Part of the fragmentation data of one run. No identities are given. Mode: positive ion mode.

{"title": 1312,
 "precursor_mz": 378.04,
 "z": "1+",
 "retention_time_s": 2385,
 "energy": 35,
 "peaks": {"103.33": 2, "155.00": 10, "310.00": 100}}

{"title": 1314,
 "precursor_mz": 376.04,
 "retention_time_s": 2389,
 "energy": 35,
 "peaks": {"92.11": 1, "92.23": 1, "119.10": 1, "154.00": 4, "167.02": 1, "175.60": 2, "223.54": 1, "253.14": 1, "308.00": 18, "308.00": 100}}

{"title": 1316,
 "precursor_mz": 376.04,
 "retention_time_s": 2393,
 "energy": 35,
 "peaks": {"102.67": 1, "154.00": 4, "262.56": 1, "308.00": 19, "308.00": 100}}

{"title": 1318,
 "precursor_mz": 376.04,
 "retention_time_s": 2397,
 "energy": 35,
 "peaks": {"102.67": 1, "154.00": 4, "308.00": 19, "308.00": 100}}

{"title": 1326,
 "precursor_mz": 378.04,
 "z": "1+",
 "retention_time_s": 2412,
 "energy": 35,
 "peaks": {"103.33": 2, "155.00": 10, "308.00": 1, "309.00": 1, "309.00": 4, "310.00": 100, "360.12": 6}}

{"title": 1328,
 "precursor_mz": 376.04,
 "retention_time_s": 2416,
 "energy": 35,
 "peaks": {"108.18": 2, "120.02": 2, "154.00": 4, "223.53": 2, "224.40": 2, "238.02": 2, "308.00": 19, "308.00": 100, "311.97": 2, "371.89": 2}}

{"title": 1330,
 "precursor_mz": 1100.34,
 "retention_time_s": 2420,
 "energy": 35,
 "peaks": {"318.78": 81, "344.92": 68, "345.36": 70, "437.54": 100, "447.99": 88, "530.40": 82, "541.74": 79, "560.33": 87, "599.03": 74, "758.32": 99}}

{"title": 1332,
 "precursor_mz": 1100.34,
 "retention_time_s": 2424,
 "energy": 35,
 "peaks": {"334.26": 66, "342.19": 82, "567.30": 75, "571.76": 90, "629.69": 69, "694.75": 70, "749.13": 99, "771.09": 100, "982.65": 67, "1037.34": 76}}

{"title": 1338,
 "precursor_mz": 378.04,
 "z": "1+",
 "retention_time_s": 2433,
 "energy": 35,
 "peaks": {"103.33": 2, "155.00": 10, "310.00": 100}}

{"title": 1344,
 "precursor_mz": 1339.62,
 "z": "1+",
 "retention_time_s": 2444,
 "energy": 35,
 "peaks": {"436.79": 93, "442.90": 63, "476.09": 95, "527.16": 69, "694.70": 86, "794.14": 73, "1100.42": 67, "1103.21": 100, "1157.34": 74, "1172.82": 79}}

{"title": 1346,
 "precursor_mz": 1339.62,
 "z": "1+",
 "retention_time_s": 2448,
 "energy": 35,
 "peaks": {"359.10": 84, "423.18": 73, "484.48": 82, "502.97": 79, "510.93": 76, "715.83": 100, "1068.25": 73, "1206.61": 74, "1235.57": 77, "1269.14": 80}}

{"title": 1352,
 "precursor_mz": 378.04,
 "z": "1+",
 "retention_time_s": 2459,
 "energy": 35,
 "peaks": {"103.33": 2, "155.00": 10, "310.00": 100}}

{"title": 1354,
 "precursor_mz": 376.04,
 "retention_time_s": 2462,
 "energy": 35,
 "peaks": {"95.85": 1, "98.65": 1, "102.67": 1, "153.24": 1, "154.00": 4, "279.07": 1, "281.49": 1, "308.00": 19, "308.00": 100, "310.58": 1}}

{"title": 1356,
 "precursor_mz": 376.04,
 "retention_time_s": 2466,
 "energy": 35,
 "peaks": {"102.67": 1, "104.41": 1, "145.33": 1, "154.00": 4, "165.49": 1, "308.00": 19, "308.00": 100, "337.82": 1, "346.81": 1, "365.65": 1}}

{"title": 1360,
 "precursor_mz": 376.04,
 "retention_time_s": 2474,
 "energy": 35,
 "peaks": {"99.33": 1, "113.06": 1, "114.26": 1, "133.57": 1, "142.97": 1, "154.00": 4, "187.84": 1, "308.00": 19, "308.00": 100, "326.88": 1}}

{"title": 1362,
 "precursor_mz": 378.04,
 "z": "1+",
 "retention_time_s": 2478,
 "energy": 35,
 "peaks": {"103.33": 2, "155.00": 10, "310.00": 100}}

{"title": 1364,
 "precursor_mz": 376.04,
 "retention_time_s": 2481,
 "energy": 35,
 "peaks": {"145.73": 1, "154.00": 5, "168.67": 1, "171.54": 1, "308.00": 21, "308.00": 100}}

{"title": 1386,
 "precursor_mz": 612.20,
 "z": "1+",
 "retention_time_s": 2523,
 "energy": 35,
 "peaks": {"397.21": 29, "398.21": 18, "398.22": 74, "437.20": 19, "448.19": 11, "448.20": 37, "449.19": 31, "449.20": 100, "450.20": 12, "578.26": 38}}

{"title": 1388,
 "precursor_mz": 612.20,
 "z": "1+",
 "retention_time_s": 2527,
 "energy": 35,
 "peaks": {"397.21": 32, "398.21": 21, "398.22": 79, "437.20": 22, "448.19": 13, "448.20": 45, "449.19": 31, "449.20": 100, "450.20": 12, "578.26": 37}}

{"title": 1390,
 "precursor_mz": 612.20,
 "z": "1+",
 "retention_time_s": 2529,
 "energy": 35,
 "peaks": {"397.21": 39, "398.21": 24, "398.22": 81, "437.20": 18, "448.19": 13, "448.20": 43, "449.19": 33, "449.20": 100, "450.20": 12, "578.26": 41}}

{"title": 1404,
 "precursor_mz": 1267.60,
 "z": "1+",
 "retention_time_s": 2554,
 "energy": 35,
 "peaks": {"365.92": 73, "372.84": 78, "668.58": 100, "755.48": 79, "922.79": 79, "969.62": 92, "1139.09": 79, "1207.45": 80, "1228.62": 72, "1258.08": 77}}

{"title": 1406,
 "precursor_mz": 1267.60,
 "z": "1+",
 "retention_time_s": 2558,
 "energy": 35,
 "peaks": {"395.02": 77, "425.21": 92, "529.70": 86, "561.57": 92, "567.31": 95, "625.83": 100, "672.72": 77, "983.92": 80, "1114.63": 73, "1209.22": 93}}

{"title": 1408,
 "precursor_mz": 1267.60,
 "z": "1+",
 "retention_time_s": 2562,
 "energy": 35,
 "peaks": {"439.40": 82, "457.27": 72, "463.37": 62, "463.40": 76, "803.51": 93, "819.18": 71, "975.01": 100, "1026.50": 63, "1081.57": 74, "1172.07": 71}}

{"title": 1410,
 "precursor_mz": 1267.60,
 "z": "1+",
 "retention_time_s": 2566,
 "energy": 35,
 "peaks": {"373.82": 66, "424.61": 58, "598.66": 56, "603.83": 59, "914.56": 61, "1010.73": 69, "1056.09": 64, "1111.28": 100, "1133.83": 67, "1223.23": 58}}

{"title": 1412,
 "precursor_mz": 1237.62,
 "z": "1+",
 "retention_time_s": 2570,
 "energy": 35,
 "peaks": {"470.08": 71, "490.07": 70, "546.38": 100, "635.88": 92, "692.07": 100, "718.23": 86, "935.26": 71, "952.61": 81, "1027.14": 93, "1146.66": 92}}

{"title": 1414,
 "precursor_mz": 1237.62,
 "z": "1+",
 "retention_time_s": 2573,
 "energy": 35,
 "peaks": {"356.96": 69, "449.98": 80, "456.55": 96, "482.30": 73, "601.97": 74, "623.36": 90, "717.87": 75, "913.13": 74, "995.93": 100, "1181.57": 70}}

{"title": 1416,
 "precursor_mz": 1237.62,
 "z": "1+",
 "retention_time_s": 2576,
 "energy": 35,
 "peaks": {"337.08": 100, "421.79": 95, "454.45": 84, "489.53": 79, "588.13": 80, "761.47": 96, "822.57": 79, "881.30": 83, "1131.71": 85, "1175.50": 92}}

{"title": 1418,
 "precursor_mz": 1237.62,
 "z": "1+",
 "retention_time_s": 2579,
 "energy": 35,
 "peaks": {"355.42": 86, "402.48": 87, "495.51": 85, "580.79": 84, "828.25": 94, "858.35": 80, "902.31": 94, "951.75": 77, "1057.36": 100, "1123.45": 73}}

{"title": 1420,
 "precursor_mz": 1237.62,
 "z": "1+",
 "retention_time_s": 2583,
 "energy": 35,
 "peaks": {"391.91": 69, "443.62": 70, "443.65": 66, "524.84": 69, "671.45": 68, "930.59": 100, "979.37": 66, "991.24": 68, "1098.06": 65, "1197.56": 94}}

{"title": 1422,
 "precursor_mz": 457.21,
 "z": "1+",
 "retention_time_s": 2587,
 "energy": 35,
 "peaks": {"119.43": 5, "209.15": 5, "209.15": 9, "234.30": 5, "283.75": 5, "395.21": 7, "421.19": 40, "439.19": 17, "439.20": 100, "439.36": 10}}

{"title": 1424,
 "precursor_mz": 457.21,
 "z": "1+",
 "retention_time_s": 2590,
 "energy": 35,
 "peaks": {"138.38": 7, "140.88": 8, "153.14": 7, "179.03": 7, "339.45": 7, "395.21": 9, "421.19": 31, "439.19": 19, "439.20": 100, "439.36": 11}}

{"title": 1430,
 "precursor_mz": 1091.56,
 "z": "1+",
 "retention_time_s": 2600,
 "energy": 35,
 "peaks": {"320.58": 32, "441.47": 34, "499.14": 31, "559.53": 26, "568.33": 26, "615.39": 33, "708.12": 34, "934.26": 37, "945.51": 100, "1082.87": 29}}

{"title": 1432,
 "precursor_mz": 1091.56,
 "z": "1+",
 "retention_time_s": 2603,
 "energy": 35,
 "peaks": {"359.91": 59, "505.37": 59, "535.17": 65, "615.39": 77, "656.05": 76, "873.22": 68, "927.82": 63, "945.51": 100, "1037.15": 57, "1063.82": 77}}

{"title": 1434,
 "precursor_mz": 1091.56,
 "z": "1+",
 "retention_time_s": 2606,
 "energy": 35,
 "peaks": {"434.51": 97, "465.24": 83, "509.37": 85, "578.62": 88, "597.93": 75, "635.55": 71, "668.80": 73, "700.43": 85, "914.65": 100, "962.69": 70}}

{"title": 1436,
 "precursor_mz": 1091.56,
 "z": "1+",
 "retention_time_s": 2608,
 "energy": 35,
 "peaks": {"296.05": 90, "352.80": 94, "394.42": 100, "403.87": 69, "506.37": 100, "557.24": 68, "716.17": 75, "813.85": 74, "1033.27": 65, "1036.10": 72}}

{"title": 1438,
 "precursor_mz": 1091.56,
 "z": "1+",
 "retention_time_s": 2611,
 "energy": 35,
 "peaks": {"320.82": 65, "347.64": 89, "422.62": 82, "429.23": 70, "494.71": 100, "571.50": 84, "644.41": 63, "792.04": 76, "809.93": 77, "917.82": 76}}

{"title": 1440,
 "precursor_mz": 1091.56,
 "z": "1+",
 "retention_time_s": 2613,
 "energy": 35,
 "peaks": {"379.08": 91, "396.19": 75, "442.58": 100, "451.62": 78, "539.74": 94, "541.88": 93, "709.20": 74, "709.49": 78, "719.30": 78, "1069.69": 78}}

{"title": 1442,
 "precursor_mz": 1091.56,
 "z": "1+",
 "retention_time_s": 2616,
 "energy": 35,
 "peaks": {"443.29": 14, "615.39": 35, "636.73": 16, "660.89": 12, "718.45": 13, "747.87": 14, "765.44": 35, "945.51": 100, "964.67": 16, "1001.66": 12}}

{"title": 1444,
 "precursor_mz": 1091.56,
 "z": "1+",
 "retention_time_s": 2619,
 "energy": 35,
 "peaks": {"362.05": 13, "377.04": 13, "463.88": 15, "472.76": 12, "506.70": 13, "615.39": 36, "765.44": 19, "808.35": 13, "945.48": 12, "945.51": 100}}

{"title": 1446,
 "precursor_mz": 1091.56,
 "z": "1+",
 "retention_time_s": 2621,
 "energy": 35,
 "peaks": {"324.32": 62, "438.52": 56, "613.14": 52, "621.84": 53, "659.82": 65, "676.98": 64, "745.56": 53, "945.51": 100, "1040.61": 68, "1077.51": 58}}

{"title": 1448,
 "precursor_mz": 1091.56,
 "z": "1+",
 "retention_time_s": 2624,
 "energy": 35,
 "peaks": {"309.69": 64, "353.74": 68, "358.06": 81, "387.60": 68, "508.54": 63, "513.69": 63, "527.44": 69, "591.70": 63, "679.21": 66, "997.67": 100}}

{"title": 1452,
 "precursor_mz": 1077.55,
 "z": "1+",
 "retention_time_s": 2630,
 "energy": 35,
 "peaks": {"517.63": 72, "538.09": 74, "591.80": 78, "610.54": 71, "617.22": 72, "632.23": 97, "662.27": 78, "665.17": 74, "704.07": 73, "942.44": 100}}

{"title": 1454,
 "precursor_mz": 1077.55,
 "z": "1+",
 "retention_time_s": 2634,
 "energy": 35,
 "peaks": {"347.27": 90, "384.86": 98, "481.98": 78, "558.49": 82, "592.81": 100, "656.59": 79, "683.13": 83, "739.67": 94, "770.84": 81, "1012.78": 89}}

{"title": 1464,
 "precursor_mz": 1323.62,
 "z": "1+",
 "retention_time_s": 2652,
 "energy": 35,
 "peaks": {"568.39": 74, "574.32": 73, "684.52": 91, "752.30": 80, "831.73": 89, "864.48": 75, "954.63": 98, "1071.70": 100, "1190.98": 72, "1265.82": 76}}

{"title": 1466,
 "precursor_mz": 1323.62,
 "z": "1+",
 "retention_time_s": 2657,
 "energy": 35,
 "peaks": {"376.92": 100, "478.61": 72, "546.45": 76, "589.16": 72, "676.32": 77, "699.59": 88, "899.84": 83, "929.47": 82, "1055.08": 93, "1269.23": 74}}

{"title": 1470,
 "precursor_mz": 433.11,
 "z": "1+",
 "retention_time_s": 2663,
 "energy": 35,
 "peaks": {"143.53": 5, "173.50": 1, "183.43": 1, "223.52": 2, "287.05": 25, "287.06": 100, "289.67": 1, "397.09": 1, "397.09": 4, "415.10": 4}}

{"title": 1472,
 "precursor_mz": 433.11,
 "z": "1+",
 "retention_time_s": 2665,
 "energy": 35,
 "peaks": {"138.33": 1, "143.53": 4, "175.48": 1, "221.17": 1, "224.98": 1, "249.55": 1, "287.05": 24, "287.06": 100, "397.09": 3, "415.10": 4}}

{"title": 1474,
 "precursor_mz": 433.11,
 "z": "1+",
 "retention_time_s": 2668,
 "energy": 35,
 "peaks": {"143.53": 6, "167.80": 1, "223.52": 1, "233.49": 1, "287.05": 26, "287.06": 100, "397.09": 4, "415.10": 5, "423.68": 1}}

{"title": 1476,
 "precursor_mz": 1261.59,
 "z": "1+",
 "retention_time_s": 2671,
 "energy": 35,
 "peaks": {"432.32": 17, "597.38": 23, "659.33": 16, "706.58": 16, "755.40": 22, "773.41": 26, "791.42": 39, "953.48": 70, "1115.53": 100, "1144.68": 19}}

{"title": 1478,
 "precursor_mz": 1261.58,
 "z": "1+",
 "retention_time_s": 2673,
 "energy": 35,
 "peaks": {"434.45": 20, "472.10": 19, "597.38": 23, "742.17": 22, "755.40": 46, "773.41": 19, "791.42": 62, "953.48": 100, "1063.82": 20, "1115.53": 71}}

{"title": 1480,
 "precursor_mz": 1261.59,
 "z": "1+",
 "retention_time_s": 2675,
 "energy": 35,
 "peaks": {"614.78": 23, "615.39": 32, "755.40": 48, "773.41": 37, "791.42": 61, "878.91": 24, "930.85": 25, "953.48": 100, "954.39": 20, "1115.53": 98}}

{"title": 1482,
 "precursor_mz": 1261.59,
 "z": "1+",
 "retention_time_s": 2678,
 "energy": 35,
 "peaks": {"597.38": 21, "615.39": 26, "755.40": 47, "773.41": 28, "784.48": 19, "791.42": 59, "953.47": 84, "1031.45": 17, "1115.53": 100, "1211.08": 19}}

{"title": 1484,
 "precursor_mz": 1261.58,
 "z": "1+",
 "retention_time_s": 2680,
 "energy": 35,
 "peaks": {"582.34": 23, "615.39": 30, "708.26": 24, "755.40": 42, "773.41": 25, "791.42": 98, "817.32": 28, "953.48": 97, "983.17": 29, "1115.53": 100}}

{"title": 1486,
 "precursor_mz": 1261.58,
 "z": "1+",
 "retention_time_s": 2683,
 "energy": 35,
 "peaks": {"597.38": 22, "615.39": 21, "755.40": 31, "773.41": 21, "791.42": 35, "953.47": 62, "1093.78": 20, "1099.53": 29, "1115.53": 100, "1195.62": 22}}

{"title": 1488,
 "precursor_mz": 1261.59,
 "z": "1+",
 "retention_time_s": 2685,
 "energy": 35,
 "peaks": {"346.56": 21, "432.02": 22, "597.38": 24, "615.39": 28, "773.41": 27, "791.42": 41, "866.11": 25, "953.44": 19, "953.48": 76, "1115.53": 100}}

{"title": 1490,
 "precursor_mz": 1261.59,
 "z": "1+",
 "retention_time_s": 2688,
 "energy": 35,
 "peaks": {"420.90": 33, "483.17": 28, "668.06": 24, "755.40": 55, "773.41": 32, "791.42": 58, "914.00": 26, "953.47": 80, "1112.60": 27, "1115.53": 100}}

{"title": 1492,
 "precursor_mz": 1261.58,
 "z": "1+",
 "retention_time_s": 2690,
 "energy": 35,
 "peaks": {"527.48": 36, "570.94": 36, "755.40": 60, "773.41": 42, "791.42": 56, "840.37": 40, "953.47": 100, "997.64": 36, "1003.38": 42, "1115.53": 81}}

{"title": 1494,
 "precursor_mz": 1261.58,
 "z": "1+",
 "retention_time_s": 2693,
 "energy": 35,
 "peaks": {"372.01": 37, "495.30": 30, "540.49": 35, "701.72": 39, "749.47": 33, "778.34": 37, "953.48": 100, "1071.30": 30, "1084.89": 38, "1115.53": 60}}

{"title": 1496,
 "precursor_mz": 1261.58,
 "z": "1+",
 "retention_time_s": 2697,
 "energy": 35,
 "peaks": {"383.94": 52, "596.09": 83, "609.01": 57, "739.83": 62, "775.46": 100, "851.80": 53, "927.81": 53, "939.97": 51, "1019.05": 55, "1217.43": 93}}

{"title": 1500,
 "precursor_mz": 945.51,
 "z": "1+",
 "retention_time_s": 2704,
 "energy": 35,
 "peaks": {"275.69": 42, "346.40": 42, "358.82": 42, "464.08": 42, "472.40": 44, "597.38": 98, "615.39": 100, "796.42": 49, "830.44": 42, "870.76": 45}}

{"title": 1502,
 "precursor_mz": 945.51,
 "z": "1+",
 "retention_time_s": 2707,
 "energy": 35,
 "peaks": {"421.35": 22, "457.37": 16, "458.50": 13, "553.39": 14, "571.40": 19, "579.37": 17, "597.37": 16, "597.38": 97, "615.39": 100, "719.02": 14}}

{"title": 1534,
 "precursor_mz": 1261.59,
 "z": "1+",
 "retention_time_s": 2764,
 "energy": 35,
 "peaks": {"466.00": 38, "476.57": 36, "518.85": 43, "521.62": 37, "630.32": 42, "636.03": 38, "789.44": 72, "953.48": 86, "1025.77": 35, "1115.53": 100}}

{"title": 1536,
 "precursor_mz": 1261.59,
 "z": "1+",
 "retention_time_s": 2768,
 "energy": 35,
 "peaks": {"473.81": 25, "494.43": 29, "567.18": 28, "738.78": 25, "755.40": 53, "756.67": 33, "789.44": 44, "872.47": 32, "953.48": 100, "1115.53": 89}}

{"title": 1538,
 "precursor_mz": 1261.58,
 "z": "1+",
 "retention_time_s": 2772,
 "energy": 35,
 "peaks": {"485.71": 33, "612.87": 27, "615.39": 41, "755.40": 44, "773.41": 49, "791.42": 72, "798.84": 33, "953.48": 93, "1115.53": 100, "1194.22": 26}}

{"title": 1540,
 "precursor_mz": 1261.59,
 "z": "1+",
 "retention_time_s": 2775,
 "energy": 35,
 "peaks": {"388.68": 23, "431.04": 26, "502.57": 22, "554.70": 22, "755.40": 55, "791.42": 53, "809.63": 22, "881.75": 22, "953.48": 88, "1115.53": 100}}

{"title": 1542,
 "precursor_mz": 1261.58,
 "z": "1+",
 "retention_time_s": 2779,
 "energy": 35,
 "peaks": {"379.65": 29, "756.76": 26, "773.41": 43, "791.42": 35, "837.03": 21, "953.48": 89, "1065.55": 25, "1115.53": 100, "1123.63": 26, "1217.24": 21}}

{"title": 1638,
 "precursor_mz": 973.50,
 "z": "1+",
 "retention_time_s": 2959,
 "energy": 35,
 "peaks": {"323.87": 10, "447.80": 8, "491.00": 9, "497.82": 10, "554.01": 10, "629.37": 31, "647.38": 41, "827.42": 11, "827.44": 100, "939.08": 10}}

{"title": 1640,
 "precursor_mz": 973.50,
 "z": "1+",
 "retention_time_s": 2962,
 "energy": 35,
 "peaks": {"413.72": 9, "453.34": 10, "471.35": 12, "629.37": 26, "635.42": 12, "647.38": 33, "773.45": 9, "811.45": 11, "827.42": 17, "827.44": 100}}

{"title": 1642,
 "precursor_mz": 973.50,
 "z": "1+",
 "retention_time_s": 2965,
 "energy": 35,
 "peaks": {"413.72": 7, "416.34": 7, "453.34": 8, "611.36": 10, "629.36": 7, "629.37": 33, "635.42": 16, "647.38": 38, "827.42": 21, "827.44": 100}}

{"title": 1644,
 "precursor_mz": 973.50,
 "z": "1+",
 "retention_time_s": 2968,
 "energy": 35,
 "peaks": {"309.77": 9, "363.05": 11, "447.14": 11, "469.44": 10, "471.35": 12, "629.37": 38, "647.38": 41, "811.45": 13, "827.42": 18, "827.44": 100}}

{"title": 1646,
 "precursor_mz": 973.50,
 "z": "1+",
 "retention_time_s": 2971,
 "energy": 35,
 "peaks": {"352.36": 10, "437.00": 10, "459.99": 11, "471.35": 15, "611.36": 12, "629.37": 31, "647.38": 34, "827.42": 18, "827.44": 100, "941.41": 13}}

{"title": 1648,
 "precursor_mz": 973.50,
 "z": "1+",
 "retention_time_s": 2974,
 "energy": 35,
 "peaks": {"413.72": 14, "453.34": 17, "611.36": 15, "629.37": 36, "635.42": 11, "647.38": 24, "798.13": 12, "827.42": 12, "827.44": 100, "941.42": 15}}

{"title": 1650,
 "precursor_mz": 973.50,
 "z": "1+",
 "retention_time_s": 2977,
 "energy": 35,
 "peaks": {"384.01": 14, "569.81": 16, "611.36": 20, "629.37": 50, "635.42": 22, "647.38": 50, "777.35": 19, "827.42": 19, "827.44": 100, "873.27": 12}}

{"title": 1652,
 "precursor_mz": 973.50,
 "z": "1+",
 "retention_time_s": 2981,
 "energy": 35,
 "peaks": {"339.33": 17, "366.18": 12, "368.99": 16, "415.00": 12, "418.06": 16, "513.30": 12, "629.37": 26, "647.38": 28, "827.44": 100, "963.62": 13}}

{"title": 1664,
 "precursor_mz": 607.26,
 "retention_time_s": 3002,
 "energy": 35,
 "peaks": {"197.60": 5, "363.17": 7, "395.19": 18, "395.20": 100, "396.20": 21, "481.08": 4, "573.22": 4, "575.24": 23, "576.24": 7, "591.23": 14}}

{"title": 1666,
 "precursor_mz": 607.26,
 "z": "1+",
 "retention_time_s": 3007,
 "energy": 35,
 "peaks": {"197.60": 14, "198.10": 2, "363.17": 1, "363.17": 5, "395.20": 100, "396.19": 5, "396.20": 16, "575.24": 3, "591.23": 1}}

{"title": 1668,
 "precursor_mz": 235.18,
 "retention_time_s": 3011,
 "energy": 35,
 "peaks": {"52.10": 4, "108.57": 4, "117.59": 9, "161.61": 4, "198.79": 4, "207.16": 4, "231.65": 4, "232.56": 4, "235.18": 31, "235.18": 100}}

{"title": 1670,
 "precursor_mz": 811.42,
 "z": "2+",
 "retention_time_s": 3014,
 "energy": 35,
 "peaks": {"679.84": 24, "680.34": 23, "736.38": 100, "736.88": 97, "737.38": 37, "994.48": 16, "1065.52": 21, "1164.59": 48, "1165.59": 34, "1221.61": 18}}

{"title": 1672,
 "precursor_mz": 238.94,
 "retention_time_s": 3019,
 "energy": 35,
 "peaks": {"71.74": 68, "72.94": 75, "87.48": 70, "92.17": 73, "93.46": 70, "98.64": 100, "102.40": 93, "111.90": 84, "167.52": 93, "223.54": 95}}

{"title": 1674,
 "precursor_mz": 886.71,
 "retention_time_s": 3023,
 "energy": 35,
 "peaks": {"303.55": 89, "398.57": 71, "402.09": 70, "490.88": 73, "527.47": 100, "531.31": 78, "679.41": 73, "683.35": 82, "695.04": 73, "772.90": 70}}

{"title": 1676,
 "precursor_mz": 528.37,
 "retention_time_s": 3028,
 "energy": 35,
 "peaks": {"160.54": 100, "179.28": 88, "217.70": 74, "223.53": 84, "223.54": 88, "226.49": 84, "227.77": 88, "238.62": 83, "311.64": 80, "331.31": 84}}

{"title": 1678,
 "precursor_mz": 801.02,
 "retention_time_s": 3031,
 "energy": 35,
 "peaks": {"231.60": 68, "240.57": 71, "262.68": 87, "308.73": 70, "318.59": 100, "362.69": 77, "438.45": 71, "595.10": 68, "659.52": 74, "715.39": 96}}

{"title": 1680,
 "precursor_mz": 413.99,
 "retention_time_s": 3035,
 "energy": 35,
 "peaks": {"112.61": 72, "157.94": 77, "182.92": 89, "223.53": 100, "228.81": 77, "233.94": 82, "243.44": 75, "262.75": 95, "328.91": 73, "405.28": 81}}

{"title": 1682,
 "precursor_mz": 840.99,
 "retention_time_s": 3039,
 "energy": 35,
 "peaks": {"221.36": 86, "230.41": 82, "248.77": 82, "352.00": 68, "369.37": 86, "435.20": 70, "453.73": 87, "726.26": 92, "740.68": 100, "813.97": 87}}

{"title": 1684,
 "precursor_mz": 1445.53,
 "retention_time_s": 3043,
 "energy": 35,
 "peaks": {"413.21": 63, "535.59": 97, "548.32": 90, "597.66": 100, "730.83": 75, "755.03": 68, "853.03": 71, "1031.47": 62, "1031.59": 76, "1185.00": 96}}

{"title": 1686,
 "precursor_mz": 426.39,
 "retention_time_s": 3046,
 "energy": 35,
 "peaks": {"106.18": 77, "163.75": 81, "176.73": 90, "181.49": 88, "223.53": 90, "278.24": 82, "310.74": 83, "319.96": 86, "391.80": 100, "403.57": 83}}

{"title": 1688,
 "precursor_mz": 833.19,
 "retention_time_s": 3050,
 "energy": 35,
 "peaks": {"223.54": 96, "227.35": 94, "235.57": 73, "294.77": 68, "309.57": 97, "434.16": 93, "440.75": 78, "653.40": 96, "667.34": 100, "821.48": 91}}

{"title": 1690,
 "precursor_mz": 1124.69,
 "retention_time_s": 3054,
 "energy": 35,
 "peaks": {"532.82": 10, "994.59": 7, "1065.59": 15, "1065.63": 100, "1066.59": 10, "1066.63": 65, "1067.64": 19, "1105.66": 33, "1106.66": 26, "1107.67": 8}}

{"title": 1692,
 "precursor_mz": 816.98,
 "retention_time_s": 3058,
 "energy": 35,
 "peaks": {"361.59": 55, "437.96": 51, "439.96": 100, "455.51": 50, "500.22": 52, "532.41": 49, "648.95": 51, "656.06": 45, "779.62": 60, "814.39": 45}}

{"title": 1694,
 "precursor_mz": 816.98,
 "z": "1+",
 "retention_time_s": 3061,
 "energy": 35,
 "peaks": {"437.95": 9, "437.96": 60, "439.95": 17, "439.96": 100, "440.96": 19, "441.95": 25, "457.97": 12, "531.98": 12, "533.97": 21, "619.06": 15}}

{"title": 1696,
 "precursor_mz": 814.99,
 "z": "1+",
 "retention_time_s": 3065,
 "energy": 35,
 "peaks": {"218.98": 8, "437.95": 15, "437.96": 100, "438.96": 15, "439.95": 11, "439.96": 57, "531.98": 18, "533.97": 12, "617.07": 12, "619.06": 8}}

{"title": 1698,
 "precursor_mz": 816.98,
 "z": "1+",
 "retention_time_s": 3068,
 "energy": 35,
 "peaks": {"437.95": 11, "437.96": 62, "438.96": 8, "439.96": 100, "440.96": 15, "441.96": 27, "457.97": 13, "531.98": 10, "533.97": 23, "619.06": 15}}

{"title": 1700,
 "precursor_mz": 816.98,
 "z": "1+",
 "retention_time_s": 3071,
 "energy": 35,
 "peaks": {"437.95": 10, "437.96": 61, "438.96": 10, "439.96": 100, "440.96": 9, "441.96": 22, "457.97": 16, "531.98": 14, "533.97": 26, "619.06": 14}}

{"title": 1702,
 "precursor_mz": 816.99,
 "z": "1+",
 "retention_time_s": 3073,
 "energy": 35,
 "peaks": {"437.96": 30, "439.96": 100, "440.96": 16, "441.95": 67, "457.97": 19, "459.96": 14, "533.97": 24, "535.97": 18, "619.06": 15, "621.06": 11}}

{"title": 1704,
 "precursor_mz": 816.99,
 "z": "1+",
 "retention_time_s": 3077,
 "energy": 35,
 "peaks": {"219.98": 8, "437.95": 10, "437.96": 61, "439.96": 100, "440.96": 9, "441.96": 22, "457.97": 13, "531.98": 13, "533.97": 23, "619.06": 11}}

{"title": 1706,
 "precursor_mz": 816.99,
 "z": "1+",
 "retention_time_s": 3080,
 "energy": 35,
 "peaks": {"219.98": 8, "437.95": 9, "437.96": 51, "439.96": 100, "440.96": 8, "441.95": 25, "457.97": 11, "531.98": 10, "533.97": 21, "619.06": 12}}

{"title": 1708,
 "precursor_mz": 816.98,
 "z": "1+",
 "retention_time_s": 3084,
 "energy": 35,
 "peaks": {"437.95": 11, "437.96": 57, "439.96": 100, "440.96": 13, "441.96": 33, "455.97": 9, "457.97": 16, "531.98": 16, "533.97": 27, "619.06": 15}}

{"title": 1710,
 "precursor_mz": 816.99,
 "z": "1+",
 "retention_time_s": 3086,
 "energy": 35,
 "peaks": {"219.98": 9, "437.96": 44, "438.96": 9, "439.96": 100, "440.96": 11, "441.96": 27, "457.97": 10, "531.98": 13, "533.97": 23, "619.06": 11}}

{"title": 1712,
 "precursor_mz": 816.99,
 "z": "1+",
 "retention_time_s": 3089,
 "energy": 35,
 "peaks": {"437.95": 9, "437.96": 58, "438.96": 11, "439.95": 18, "439.96": 100, "440.96": 13, "441.96": 29, "457.97": 12, "533.97": 21, "619.06": 11}}

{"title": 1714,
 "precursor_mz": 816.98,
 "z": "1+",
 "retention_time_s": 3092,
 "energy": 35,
 "peaks": {"437.95": 9, "437.96": 55, "438.96": 9, "439.96": 100, "440.96": 13, "441.96": 26, "457.97": 12, "531.98": 17, "533.97": 23, "619.06": 16}}

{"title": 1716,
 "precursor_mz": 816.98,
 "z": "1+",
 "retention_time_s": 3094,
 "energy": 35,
 "peaks": {"219.98": 8, "437.96": 44, "438.96": 10, "439.96": 100, "440.96": 14, "441.96": 30, "457.97": 11, "531.98": 12, "533.97": 23, "619.06": 12}}

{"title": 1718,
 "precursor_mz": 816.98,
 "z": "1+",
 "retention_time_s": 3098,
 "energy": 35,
 "peaks": {"219.98": 8, "437.96": 39, "438.96": 10, "439.96": 100, "440.96": 18, "441.95": 38, "457.97": 14, "531.98": 11, "533.97": 24, "619.06": 14}}

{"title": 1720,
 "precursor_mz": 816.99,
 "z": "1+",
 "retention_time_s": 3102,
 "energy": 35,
 "peaks": {"437.95": 10, "437.96": 52, "438.96": 11, "439.96": 100, "440.96": 10, "441.95": 24, "457.97": 16, "531.98": 14, "533.97": 27, "619.06": 14}}

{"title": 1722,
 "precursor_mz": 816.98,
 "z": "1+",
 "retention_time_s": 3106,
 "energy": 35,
 "peaks": {"437.95": 8, "437.96": 42, "438.96": 11, "439.96": 100, "440.96": 19, "441.95": 34, "457.97": 11, "531.98": 9, "533.97": 24, "619.06": 10}}

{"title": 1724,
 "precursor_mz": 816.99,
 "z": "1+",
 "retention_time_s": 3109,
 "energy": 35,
 "peaks": {"437.96": 54, "438.96": 10, "439.95": 20, "439.96": 100, "440.96": 18, "441.96": 26, "457.97": 13, "531.98": 12, "533.97": 22, "619.06": 12}}

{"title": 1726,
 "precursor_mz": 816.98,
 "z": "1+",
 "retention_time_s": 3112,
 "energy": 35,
 "peaks": {"437.95": 11, "437.96": 67, "438.96": 9, "439.96": 100, "440.96": 8, "441.96": 18, "457.97": 11, "531.98": 13, "533.97": 26, "619.06": 13}}

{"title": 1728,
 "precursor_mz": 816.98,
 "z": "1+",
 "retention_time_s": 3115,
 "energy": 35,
 "peaks": {"437.95": 10, "437.96": 60, "438.96": 9, "439.96": 100, "440.96": 9, "441.96": 27, "457.97": 15, "531.98": 14, "533.97": 28, "619.06": 13}}

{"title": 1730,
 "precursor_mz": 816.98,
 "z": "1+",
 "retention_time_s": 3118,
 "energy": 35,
 "peaks": {"437.96": 26, "439.96": 100, "440.96": 21, "441.95": 70, "442.96": 9, "457.97": 13, "533.97": 28, "535.97": 17, "619.06": 13, "722.97": 10}}

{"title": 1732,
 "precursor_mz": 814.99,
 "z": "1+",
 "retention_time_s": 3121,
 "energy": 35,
 "peaks": {"437.95": 13, "437.96": 63, "438.96": 14, "439.96": 100, "441.95": 17, "455.97": 16, "457.97": 15, "531.98": 21, "533.97": 25, "619.06": 17}}

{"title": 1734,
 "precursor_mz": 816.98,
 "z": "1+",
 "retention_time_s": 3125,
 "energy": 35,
 "peaks": {"437.95": 10, "437.96": 62, "438.96": 8, "439.96": 100, "440.96": 8, "441.96": 19, "457.97": 12, "531.98": 11, "533.97": 26, "619.06": 11}}

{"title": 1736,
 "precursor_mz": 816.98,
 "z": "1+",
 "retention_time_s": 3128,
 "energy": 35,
 "peaks": {"437.95": 9, "437.96": 53, "438.96": 10, "439.96": 100, "440.96": 10, "441.96": 27, "457.97": 10, "531.98": 11, "533.97": 23, "619.06": 10}}

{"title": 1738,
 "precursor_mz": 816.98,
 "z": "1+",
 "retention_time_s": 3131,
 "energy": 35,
 "peaks": {"437.96": 33, "439.96": 100, "440.96": 18, "441.95": 49, "457.97": 11, "531.98": 8, "533.97": 23, "535.97": 11, "619.06": 13, "722.97": 9}}

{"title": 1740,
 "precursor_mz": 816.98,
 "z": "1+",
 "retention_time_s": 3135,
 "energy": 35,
 "peaks": {"437.95": 9, "437.96": 51, "438.96": 10, "439.96": 100, "440.96": 15, "441.95": 36, "457.97": 14, "531.98": 15, "533.97": 29, "619.06": 16}}

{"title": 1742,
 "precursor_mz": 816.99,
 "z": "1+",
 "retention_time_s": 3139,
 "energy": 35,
 "peaks": {"437.95": 9, "437.96": 53, "438.96": 9, "439.96": 100, "440.96": 10, "441.96": 24, "457.97": 10, "531.98": 10, "533.97": 20, "619.06": 9}}

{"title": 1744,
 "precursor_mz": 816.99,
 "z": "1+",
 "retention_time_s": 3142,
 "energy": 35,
 "peaks": {"219.98": 8, "437.96": 40, "438.96": 10, "439.96": 100, "440.96": 15, "441.95": 32, "457.97": 11, "531.98": 11, "533.97": 23, "619.06": 11}}

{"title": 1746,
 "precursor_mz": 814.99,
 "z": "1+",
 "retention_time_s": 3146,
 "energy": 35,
 "peaks": {"437.95": 18, "437.96": 100, "438.96": 12, "439.95": 12, "439.96": 57, "455.97": 13, "531.98": 21, "533.97": 15, "617.07": 12, "619.06": 9}}

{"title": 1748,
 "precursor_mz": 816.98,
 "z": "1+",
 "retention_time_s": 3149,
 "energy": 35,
 "peaks": {"219.98": 8, "437.96": 43, "438.96": 11, "439.96": 100, "440.96": 15, "441.95": 32, "457.97": 10, "531.98": 10, "533.97": 23, "619.06": 12}}

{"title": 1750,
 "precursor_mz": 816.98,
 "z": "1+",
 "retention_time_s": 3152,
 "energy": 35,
 "peaks": {"219.98": 8, "437.95": 10, "437.96": 56, "438.96": 9, "439.96": 100, "441.96": 20, "457.97": 11, "531.98": 10, "533.97": 21, "619.06": 11}}

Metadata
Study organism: Lotus japonicus
MS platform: LTQ-FT (Thermo Fisher Scientific)
Sample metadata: tissue: stem; ecotype: MG-20; organism: Lotus japonicus
Study: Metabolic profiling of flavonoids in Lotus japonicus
